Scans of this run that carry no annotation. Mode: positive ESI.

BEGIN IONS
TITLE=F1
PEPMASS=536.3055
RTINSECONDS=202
70.0289 10
183.0911 6
229.1376 100
230.1409 13
326.1967 82
327.1998 15
END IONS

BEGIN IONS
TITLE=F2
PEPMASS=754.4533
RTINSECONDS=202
169.1116 9
197.1084 22
229.1375 15
244.1147 7
245.1135 4
263.1246 26
264.1274 5
296.1841 32
297.1874 6
326.1970 6
344.1729 5
360.1830 100
361.1862 22
367.2603 6
395.2569 12
396.2609 4
474.7393 4
492.3143 5
754.4612 43
END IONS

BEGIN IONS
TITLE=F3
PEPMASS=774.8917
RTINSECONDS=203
120.0526 8
136.0496 17
147.0515 15
183.1288 8
211.1267 10
217.1151 33
229.1383 26
230.0970 12
235.1276 30
244.1132 100
245.1126 38
263.1246 30
326.1977 22
360.1827 29
429.2049 11
521.7604 34
522.2615 22
643.8237 30
644.3268 18
656.3237 9
678.3094 9
774.8939 10
END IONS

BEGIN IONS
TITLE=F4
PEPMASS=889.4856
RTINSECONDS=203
217.1157 9
229.1379 26
245.1128 10
263.1249 9
286.1637 11
360.1830 8
383.2215 100
384.2246 22
399.1959 6
530.2958 5
627.3506 37
628.3536 15
889.4862 24
END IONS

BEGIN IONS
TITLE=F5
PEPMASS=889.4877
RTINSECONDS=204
217.1158 9
229.1380 26
245.1130 9
263.1251 9
286.1638 11
360.1835 8
383.2218 100
384.2247 21
399.1959 6
530.2961 5
627.3510 37
628.3541 15
889.4875 24
END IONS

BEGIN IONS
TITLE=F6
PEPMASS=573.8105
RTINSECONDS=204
70.0292 10
72.0451 5
171.1270 34
199.1247 13
215.1212 6
217.1161 6
344.1714 5
425.2040 7
425.7053 4
426.2115 29
426.7129 15
427.2143 4
474.7398 100
475.2413 62
475.7425 17
END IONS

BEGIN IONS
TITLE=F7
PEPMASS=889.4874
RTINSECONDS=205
217.1158 10
229.1377 28
245.1128 10
263.1245 9
286.1633 12
360.1832 8
383.2213 100
384.2245 22
399.1959 6
530.2952 5
627.3502 35
628.3531 14
889.4863 22
END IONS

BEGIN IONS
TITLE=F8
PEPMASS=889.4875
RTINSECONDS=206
155.0577 5
217.1154 11
229.1378 33
235.1281 5
245.1127 11
263.1243 10
286.1632 13
360.1827 8
383.2212 100
384.2244 21
399.1964 6
530.2957 5
627.3501 32
628.3528 12
889.4865 19
END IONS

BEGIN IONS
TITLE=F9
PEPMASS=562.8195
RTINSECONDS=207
70.0287 24
118.0572 20
120.0524 20
171.1272 92
199.0880 62
199.1246 37
217.1150 23
227.0854 86
229.1017 33
245.1119 34
292.1530 21
326.1602 28
342.1718 52
344.1723 100
345.1753 20
358.2032 17
427.2646 26
455.2608 66
456.2631 23
472.2883 37
486.2664 17
555.3290 25
END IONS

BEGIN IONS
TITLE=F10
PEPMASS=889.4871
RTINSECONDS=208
155.0578 5
217.1150 12
229.1380 41
230.1416 5
235.1276 5
244.1133 4
245.1127 12
263.1245 10
286.1638 13
326.1972 8
360.1833 9
383.2215 100
384.2244 20
399.1970 5
530.2936 5
627.3512 31
628.3535 13
889.4860 18
END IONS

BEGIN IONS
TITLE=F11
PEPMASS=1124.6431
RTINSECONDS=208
229.1375 6
244.1134 7
326.1951 5
342.1708 8
344.1725 13
365.2086 10
455.2595 13
472.2362 9
583.3228 36
584.3233 12
585.3235 6
594.3220 17
595.3268 6
653.4019 7
682.3929 5
781.4636 45
782.4651 23
783.4693 6
926.5040 100
927.5057 51
928.5090 20
1124.6412 41
END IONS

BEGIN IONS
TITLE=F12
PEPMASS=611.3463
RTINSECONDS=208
70.0290 10
86.0633 7
116.0422 11
169.1104 8
183.1293 6
197.1086 16
201.1042 14
211.1250 5
212.0845 10
217.1171 5
229.1376 9
245.0975 100
246.1005 11
295.1757 5
296.1846 20
326.1971 5
342.1716 11
395.2578 8
427.2643 5
455.2597 11
583.3229 18
584.3278 9
END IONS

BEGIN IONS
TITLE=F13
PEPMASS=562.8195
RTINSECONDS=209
70.0289 37
120.0523 22
136.0492 20
171.1266 83
199.0878 60
199.1250 33
217.1154 32
227.0859 81
229.1014 34
229.1380 36
230.0968 44
244.1123 22
245.1123 53
292.1534 22
326.1599 26
337.2130 24
342.1709 36
344.1714 100
358.2035 19
427.2663 22
455.2597 65
472.2885 38
END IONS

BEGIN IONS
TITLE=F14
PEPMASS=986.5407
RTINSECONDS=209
211.1264 12
217.1169 12
229.1369 22
244.1132 15
245.1129 14
263.1247 14
326.1960 20
337.2128 38
360.1835 17
365.2100 76
366.2131 14
383.2213 15
480.2777 100
481.2786 28
482.2922 55
483.2954 13
609.3373 13
724.4045 32
725.4098 18
726.4184 26
871.4797 13
986.5400 52
END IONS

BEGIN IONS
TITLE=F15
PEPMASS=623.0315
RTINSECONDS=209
70.0294 5
229.1376 17
269.9218 5
287.9357 4
289.9302 9
331.9434 13
333.9395 4
351.9499 9
353.9465 4
393.9633 24
395.9598 5
413.9705 14
415.9659 15
455.9827 22
457.9792 7
475.9898 22
477.9852 38
478.9847 4
540.0038 92
541.0069 10
558.0146 32
623.0315 100
END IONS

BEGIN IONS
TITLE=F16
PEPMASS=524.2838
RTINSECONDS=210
70.0289 17
130.0377 26
155.0363 28
169.0537 66
181.0754 39
197.0515 12
215.1208 94
216.1252 11
225.1213 56
226.1273 18
227.1366 10
229.1374 16
266.1139 28
267.1181 10
282.1467 78
283.1499 16
310.1433 100
311.1469 17
395.2203 51
396.2245 12
411.1961 39
412.1979 13
END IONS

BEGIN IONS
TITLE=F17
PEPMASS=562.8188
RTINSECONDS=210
70.0289 33
116.0414 30
120.0532 27
171.1266 90
183.1281 25
199.0878 70
199.1251 35
208.0893 28
217.1144 39
227.0858 93
229.1004 43
229.1373 100
230.0975 31
245.1091 48
326.1628 25
326.1960 97
342.1722 52
344.1717 86
358.2027 23
455.2603 63
472.2889 30
555.3280 25
END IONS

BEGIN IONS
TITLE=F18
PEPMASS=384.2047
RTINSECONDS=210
70.0290 100
71.0326 5
85.0304 6
86.0626 6
110.0416 11
116.0413 6
142.0605 9
155.0633 8
167.0400 5
167.0944 5
169.1106 10
170.0585 7
181.1035 5
183.1306 7
207.0929 15
209.1090 5
215.1198 33
216.1262 9
229.1356 8
266.1506 8
267.1197 13
302.1494 7
END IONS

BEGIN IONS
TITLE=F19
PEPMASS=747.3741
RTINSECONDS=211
70.0290 9
86.0632 7
116.0419 6
136.0490 4
211.1264 5
233.1118 100
234.1152 16
261.1088 45
262.1119 8
279.1215 9
372.1840 10
376.1784 28
377.1815 7
469.2398 14
470.2432 4
604.3109 5
END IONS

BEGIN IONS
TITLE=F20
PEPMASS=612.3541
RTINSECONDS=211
70.0294 14
171.1269 54
174.0438 15
197.1081 17
199.0875 24
199.1243 100
227.0854 49
229.1011 17
229.1374 26
230.0971 13
245.0999 37
259.1405 32
287.1368 20
298.1992 15
342.1710 24
344.1719 88
345.1757 18
455.2602 30
472.2872 13
583.3230 61
584.3254 26
609.3058 13
END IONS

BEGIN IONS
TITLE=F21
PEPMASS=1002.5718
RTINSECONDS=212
213.1419 8
217.1151 8
229.1375 27
244.1124 4
245.1115 7
261.1088 4
286.1636 9
376.2135 6
383.2212 100
384.2254 19
388.1797 5
399.1950 6
408.1853 5
473.2727 5
530.2950 6
592.3482 6
620.3425 8
627.3502 48
628.3529 17
790.4175 16
791.4188 8
1002.5705 32
END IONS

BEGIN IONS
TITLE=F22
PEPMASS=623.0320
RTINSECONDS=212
171.1281 4
183.1278 4
229.1375 6
269.9232 4
275.1008 5
287.9347 4
289.9302 6
331.9434 11
351.9514 6
353.9459 5
393.9631 20
395.9588 4
413.9702 12
415.9666 13
455.9833 18
457.9810 6
475.9895 21
477.9857 37
540.0043 93
541.0064 10
558.0151 30
623.0315 100
END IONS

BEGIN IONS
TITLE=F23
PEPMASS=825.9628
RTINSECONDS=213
197.1087 8
199.0885 12
227.0860 29
229.1012 9
229.1373 8
230.0968 22
244.1129 9
296.1847 16
331.1515 14
344.1720 100
345.1755 19
395.2578 13
455.2599 10
496.3094 9
583.3237 37
584.3262 15
608.3423 7
626.3527 15
707.4099 20
708.4119 11
725.4213 48
726.4230 20
END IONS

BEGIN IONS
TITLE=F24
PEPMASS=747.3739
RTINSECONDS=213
70.0290 17
86.0632 9
116.0415 13
169.1108 27
183.1273 12
197.1086 8
211.1244 16
229.1373 42
233.1117 100
234.1148 14
244.1130 10
261.1085 42
279.1228 11
326.1975 8
338.1251 17
372.1834 9
376.1792 28
392.2241 8
409.2018 11
420.2183 9
437.1969 15
469.2396 12
END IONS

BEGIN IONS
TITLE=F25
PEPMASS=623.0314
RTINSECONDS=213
183.1282 4
229.1379 4
275.0997 4
289.9314 6
329.9478 4
331.9437 10
351.9506 7
353.9467 5
393.9632 21
395.9596 4
413.9705 12
415.9668 12
455.9832 16
457.9785 5
475.9899 22
477.9856 33
540.0041 89
541.0070 9
558.0154 28
623.0320 100
END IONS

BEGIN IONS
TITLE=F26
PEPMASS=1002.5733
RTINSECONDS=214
211.1252 10
217.1139 10
229.1387 44
230.0970 13
244.1134 17
245.1076 11
286.1637 10
326.1969 20
337.2110 8
344.1743 10
360.1822 9
365.2119 13
383.2213 100
384.2241 23
399.1973 10
440.2422 8
478.2592 9
530.2971 9
627.3517 37
628.3500 12
790.4137 9
1002.5596 20
END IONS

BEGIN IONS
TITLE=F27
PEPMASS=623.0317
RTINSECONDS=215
183.1274 4
229.1378 4
269.9235 4
289.9306 5
290.9163 4
331.9441 10
351.9522 7
393.9632 19
413.9702 12
415.9651 10
455.9813 17
457.9802 5
475.9901 19
477.9860 34
540.0040 83
541.0096 9
558.0148 29
623.0319 100
END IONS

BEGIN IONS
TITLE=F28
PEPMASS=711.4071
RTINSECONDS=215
116.0417 10
183.1285 9
199.0885 18
211.1262 14
227.0865 42
229.1015 15
229.1383 35
230.0971 10
244.1125 14
245.1046 10
298.1648 10
326.1974 17
342.1709 9
344.1711 100
345.1741 17
383.2212 11
397.2369 17
455.2597 13
496.3100 22
497.3123 9
583.3232 29
584.3265 12
END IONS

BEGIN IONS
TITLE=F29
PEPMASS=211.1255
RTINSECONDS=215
70.0290 39
72.0087 10
86.0632 25
92.9899 6
98.0285 70
98.0650 4
99.0326 4
110.0323 7
114.0639 34
125.0441 11
127.0596 10
137.0447 7
138.1012 77
139.1031 7
153.0431 16
154.0491 100
155.0551 7
155.1304 20
166.0992 8
183.1266 33
194.0959 9
211.1256 79
END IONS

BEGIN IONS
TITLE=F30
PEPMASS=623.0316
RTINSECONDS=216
183.1274 4
269.9236 5
289.9313 6
290.9148 5
311.9369 4
331.9434 13
333.9384 5
351.9514 11
353.9472 4
373.9558 5
393.9638 22
395.9592 5
413.9711 15
415.9666 15
455.9825 21
457.9794 6
475.9895 23
477.9849 34
540.0040 97
541.0067 9
558.0154 34
623.0321 100
END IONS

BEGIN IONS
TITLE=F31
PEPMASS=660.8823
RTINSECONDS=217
70.0293 20
169.1109 32
197.1088 32
199.0870 25
217.1138 12
227.0853 39
229.1040 14
229.1374 44
230.0974 19
244.1139 17
245.0993 63
296.1851 49
326.1974 15
342.1722 25
344.1727 100
345.1764 20
383.2221 15
395.2570 25
455.2602 23
555.3293 12
583.3207 47
584.3236 18
END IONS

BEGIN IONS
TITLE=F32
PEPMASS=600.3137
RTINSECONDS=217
70.0293 19
116.0414 23
120.0522 9
183.1283 47
199.0862 6
211.1255 46
212.1310 7
229.1374 39
230.0962 14
230.1442 6
244.1153 10
245.1224 26
247.1033 100
248.1083 10
263.1247 18
273.1220 8
275.1002 63
276.1045 10
326.1956 19
360.1850 11
372.1574 25
373.1641 6
END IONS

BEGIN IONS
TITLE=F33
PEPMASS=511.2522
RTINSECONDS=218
130.0382 13
227.1008 100
228.1038 18
229.1379 8
255.0976 89
256.1002 16
283.0946 20
284.0976 4
END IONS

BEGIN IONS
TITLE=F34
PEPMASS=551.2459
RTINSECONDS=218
138.0260 4
227.1013 6
229.1382 6
251.1207 19
255.0983 10
283.0925 5
295.0938 5
305.0779 20
306.0828 5
323.0892 17
341.1010 8
364.1916 4
374.1519 6
420.1470 31
421.1503 10
438.1581 56
439.1604 16
505.2376 10
506.2409 4
533.2343 42
534.2375 16
551.2455 100
END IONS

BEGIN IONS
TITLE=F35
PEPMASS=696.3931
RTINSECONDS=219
116.0417 11
120.0526 11
183.1288 11
200.1188 27
211.1253 16
217.1156 14
229.1376 43
230.0992 11
244.1131 15
245.0978 100
246.1023 15
255.0967 19
283.0937 12
326.1964 21
342.1709 20
344.1707 12
360.1847 11
455.2618 15
551.2465 20
583.3214 40
584.3212 15
638.3531 12
END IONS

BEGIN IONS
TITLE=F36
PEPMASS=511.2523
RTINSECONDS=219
70.0291 4
130.0381 14
227.1007 100
228.1036 18
229.1373 8
255.0975 82
256.1008 15
283.0948 18
END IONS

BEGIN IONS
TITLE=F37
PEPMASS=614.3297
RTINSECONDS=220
70.0299 5
116.0416 9
183.1279 44
184.1323 6
194.0368 11
211.1254 36
229.1374 11
231.1072 5
259.1042 22
261.1197 100
262.1233 15
289.1168 43
290.1192 7
326.1966 13
348.1808 7
386.1722 7
461.2674 11
481.2049 5
498.2286 11
594.2874 6
611.3165 31
612.3181 18
END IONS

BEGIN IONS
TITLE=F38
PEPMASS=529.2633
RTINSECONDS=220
70.0287 5
130.0369 10
227.1008 91
228.1044 15
229.1376 15
255.0980 100
256.1012 19
283.0943 25
284.0994 5
END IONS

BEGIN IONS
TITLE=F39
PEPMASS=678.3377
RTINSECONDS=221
70.0289 6
116.0421 10
183.1283 50
184.1304 5
211.1254 45
212.1287 7
229.1375 11
240.0353 4
258.0477 21
325.1306 100
326.1324 21
326.1964 23
327.1978 5
353.1262 48
354.1302 12
450.1844 9
END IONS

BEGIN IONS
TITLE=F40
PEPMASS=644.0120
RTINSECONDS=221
70.0287 39
116.0409 19
120.0527 15
147.0525 15
169.0538 21
169.1101 13
183.1288 37
211.1246 13
215.1212 19
225.1212 14
229.1379 100
230.0994 21
230.1402 13
244.1113 27
245.0996 13
326.1976 19
388.1963 43
389.1932 15
416.1947 28
489.2625 18
602.3530 44
644.0096 27
END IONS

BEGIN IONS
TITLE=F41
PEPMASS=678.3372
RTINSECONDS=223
70.0290 4
116.0419 10
183.1279 48
184.1311 6
211.1253 43
212.1277 6
229.1372 9
258.0473 19
325.1301 100
326.1330 19
326.1964 20
327.2003 5
353.1262 44
354.1292 10
450.1825 8
563.2696 4
END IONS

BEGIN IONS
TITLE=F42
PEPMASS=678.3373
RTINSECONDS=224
70.0282 5
116.0411 12
183.1281 51
184.1321 9
211.1259 42
212.1296 8
229.1381 13
240.0358 4
244.1125 7
258.0472 21
325.1302 100
326.1330 22
326.1965 23
327.1990 6
353.1273 51
354.1301 13
450.1823 8
563.2682 5
END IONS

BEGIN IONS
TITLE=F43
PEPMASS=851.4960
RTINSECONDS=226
70.0291 12
86.0634 21
169.1110 65
183.1277 27
197.1087 15
211.1258 41
229.1376 9
231.1535 68
232.1568 10
324.2166 21
338.1248 44
409.2019 59
410.2050 12
437.1971 100
438.1992 26
441.3016 55
442.3051 16
550.2855 46
551.2892 13
607.3093 19
630.8414 14
679.3667 11
END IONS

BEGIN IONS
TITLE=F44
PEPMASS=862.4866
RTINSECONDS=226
70.0294 4
86.0631 3
169.1118 4
211.1244 5
215.1200 4
229.1370 7
230.0967 3
231.1524 4
244.1128 6
245.1039 4
326.1971 7
338.1245 3
344.1718 5
360.1828 3
437.2012 5
473.2734 18
474.2771 4
741.9467 3
812.4535 5
812.9567 4
860.4670 3
862.4865 100
END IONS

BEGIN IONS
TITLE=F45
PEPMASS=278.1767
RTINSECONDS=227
91.0217 47
105.0395 57
115.0253 14
117.0412 63
129.0427 23
141.0440 10
155.0617 39
178.0560 28
179.0635 36
191.0651 100
192.0709 25
193.0805 17
203.0662 28
204.0735 31
205.0818 57
206.0857 7
217.0829 12
218.0909 66
219.0942 10
233.1157 79
234.1190 12
278.1766 38
END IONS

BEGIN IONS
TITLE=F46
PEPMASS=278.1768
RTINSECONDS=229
91.0217 49
105.0396 61
115.0251 12
117.0411 69
129.0427 23
141.0446 10
155.0614 41
178.0558 31
179.0637 34
191.0651 100
192.0707 24
193.0801 15
203.0663 31
204.0739 32
205.0821 56
206.0857 8
217.0826 12
218.0908 70
219.0942 10
233.1156 77
234.1196 10
278.1769 37
END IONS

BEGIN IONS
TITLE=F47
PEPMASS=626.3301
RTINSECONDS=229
70.0295 5
116.0415 8
183.1281 55
184.1308 7
206.0372 13
211.1256 46
212.1289 7
229.1375 9
273.1208 100
274.1234 18
301.1172 61
302.1209 12
326.1962 15
327.2004 4
398.1748 16
399.1785 4
541.0081 7
623.0314 65
624.0333 16
END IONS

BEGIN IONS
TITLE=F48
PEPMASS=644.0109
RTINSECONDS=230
70.0296 27
116.0414 56
120.0512 29
130.9745 21
150.9831 31
168.9937 23
183.1273 32
199.0882 21
211.1266 33
229.1370 65
230.1393 25
273.1165 20
295.1020 43
326.1966 33
344.1721 28
360.1800 35
438.1685 23
505.2519 34
532.2643 23
551.2587 90
622.0309 24
644.0111 100
END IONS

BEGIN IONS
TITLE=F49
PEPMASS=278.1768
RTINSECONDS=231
84.0471 8
91.0215 51
105.0396 63
115.0251 13
117.0412 74
129.0428 24
141.0440 10
155.0616 42
178.0558 29
179.0637 33
191.0651 100
192.0711 24
193.0806 16
203.0665 31
204.0736 34
205.0816 53
217.0829 12
218.0908 67
219.0941 12
233.1156 67
234.1194 10
278.1770 30
END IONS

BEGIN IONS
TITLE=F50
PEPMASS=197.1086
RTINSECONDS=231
70.0299 51
72.0448 9
79.0220 6
98.0277 44
100.0460 11
111.9992 4
124.0848 46
126.0504 5
130.9757 9
141.1117 10
150.9441 4
152.0829 5
153.0433 9
154.0491 100
169.1110 29
180.0802 7
195.0928 6
197.1075 30
END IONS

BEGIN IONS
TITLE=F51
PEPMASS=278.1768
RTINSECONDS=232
84.0471 10
91.0217 50
105.0396 52
115.0251 14
117.0409 76
118.0454 10
129.0424 26
141.0444 10
155.0605 36
178.0558 33
179.0636 36
191.0646 100
192.0725 27
193.0797 13
203.0658 30
204.0750 26
205.0821 54
217.0825 9
218.0909 70
233.1159 78
234.1200 14
278.1762 31
END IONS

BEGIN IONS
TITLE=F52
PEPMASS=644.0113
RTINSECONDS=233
70.0299 20
116.0427 14
126.0297 6
148.9860 6
155.0554 9
160.0886 20
183.1246 8
195.0931 10
211.1239 9
213.0696 7
229.1379 20
230.0983 16
244.1158 7
245.1137 11
259.1670 24
263.1255 61
264.1251 8
287.1619 17
360.1818 100
361.1859 20
583.3071 6
644.0099 31
END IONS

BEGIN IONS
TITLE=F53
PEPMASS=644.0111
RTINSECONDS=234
70.0298 14
86.0634 10
116.0422 24
150.9818 12
160.0892 24
168.9975 9
183.1278 16
195.0916 10
211.1258 14
229.1353 48
244.1118 9
245.1092 10
259.1666 33
263.1248 88
264.1332 12
283.0951 17
287.1640 11
310.1804 8
326.1946 12
360.1843 100
361.1851 20
644.0109 37
END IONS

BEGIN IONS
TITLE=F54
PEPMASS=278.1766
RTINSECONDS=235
84.0478 14
91.0219 33
105.0396 71
115.0244 14
117.0415 51
129.0423 27
141.0434 13
155.0614 42
178.0530 21
179.0642 34
191.0654 100
192.0710 15
193.0796 11
203.0668 25
204.0735 30
205.0814 47
217.0841 10
218.0918 51
219.0952 13
233.1157 57
234.1187 18
278.1739 34
END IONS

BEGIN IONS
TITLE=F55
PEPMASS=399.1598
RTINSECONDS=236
167.0375 10
185.0502 31
195.0356 5
213.0475 21
248.1032 14
266.1140 100
267.1167 18
END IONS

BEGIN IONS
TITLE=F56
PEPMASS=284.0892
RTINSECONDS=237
130.9744 10
140.0240 7
148.9879 10
167.0005 4
167.0376 72
168.0410 6
185.0501 100
186.0532 11
195.0337 8
213.0470 21
238.0810 23
END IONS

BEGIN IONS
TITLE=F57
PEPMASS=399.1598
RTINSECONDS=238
167.0372 11
185.0498 33
213.0471 22
248.1030 14
266.1143 100
267.1182 17
325.1334 5
END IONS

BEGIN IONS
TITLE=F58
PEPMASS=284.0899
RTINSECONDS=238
130.9746 15
140.0230 5
148.9880 8
167.0020 4
167.0373 59
168.0398 8
185.0499 100
186.0568 7
191.0029 7
213.0474 21
238.0831 15
END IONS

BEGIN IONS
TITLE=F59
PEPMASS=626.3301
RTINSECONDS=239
70.0293 11
116.0418 17
183.1281 84
184.1311 11
188.0249 14
206.0366 27
211.1252 56
212.1284 8
229.1379 9
273.1209 100
274.1237 22
301.1170 60
302.1200 11
326.1969 18
398.1748 21
399.1774 5
541.0065 10
623.0319 91
624.0343 22
END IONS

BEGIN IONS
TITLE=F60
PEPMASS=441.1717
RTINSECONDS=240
167.0383 13
185.0496 29
195.0363 7
212.0640 4
213.0464 24
248.1030 15
266.1135 100
267.1162 12
268.1224 5
280.1320 25
281.1375 6
294.1113 6
296.0900 22
297.0961 5
END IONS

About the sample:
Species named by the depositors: Skin microbe isolates
Acquired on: impact HD
Medium: TSB
Material: culture extract of skin isolate
Extract: SPE HLB, 100% MeOH elution
Setting: human skin isolate
Title: Human Skin Microbiome Isolates
Tags: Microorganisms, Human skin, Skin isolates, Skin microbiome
